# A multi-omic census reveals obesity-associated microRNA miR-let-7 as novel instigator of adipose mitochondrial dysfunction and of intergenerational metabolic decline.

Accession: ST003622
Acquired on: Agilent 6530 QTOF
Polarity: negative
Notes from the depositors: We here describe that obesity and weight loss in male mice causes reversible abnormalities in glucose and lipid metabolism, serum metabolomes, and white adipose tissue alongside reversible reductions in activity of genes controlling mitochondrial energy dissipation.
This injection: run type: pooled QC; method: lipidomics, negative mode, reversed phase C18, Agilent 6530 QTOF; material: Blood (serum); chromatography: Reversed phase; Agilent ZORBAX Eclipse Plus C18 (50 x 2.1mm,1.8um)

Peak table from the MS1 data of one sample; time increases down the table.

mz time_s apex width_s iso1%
363.254 287 2.5e3 37 36
627.021 287 2.4e3 9 -
113.992 287 2.3e3 11 -
347.154 287 2.3e3 8 -
135.033 287 2.3e3 8 -
377.103 287 2.0e3 7 -
621.004 287 1.8e3 8 -
105.020 287 1.6e3 7 -
417.038 287 1.6e3 12 -
210.042 287 1.6e3 8 -
633.035 287 1.4e3 8 -
403.006 287 1.3e3 11 -
533.380 287 1.2e3 6 -
449.004 287 1.2e3 4 -
490.285 287 1.1e3 38 -
709.022 287 1.1e3 9 100
363.143 287 1.1e3 8 -
481.175 287 1.1e3 10 -
335.038 288 2.9e3 9 -
373.207 288 2.7e3 7 -
441.257 288 2.7e3 6 32
197.967 288 2.3e3 13 -
297.087 288 2.3e3 7 -
335.223 288 2.2e3 10 -
378.106 288 2.1e3 5 -
198.030 288 2.0e3 8 -
130.947 288 2.0e3 8 -
712.512 288 1.8e3 2 -
297.155 288 1.8e3 7 -
855.541 288 1.8e3 6 -
215.040 288 1.7e3 9 -
391.181 288 1.7e3 5 -
160.981 288 1.6e3 3 -
212.098 288 1.6e3 9 -
403.125 288 1.5e3 9 -
261.065 288 1.4e3 4 -
762.548 288 1.4e3 7 -
280.107 288 1.4e3 6 -
435.183 288 1.4e3 6 -
425.263 288 1.4e3 5 -
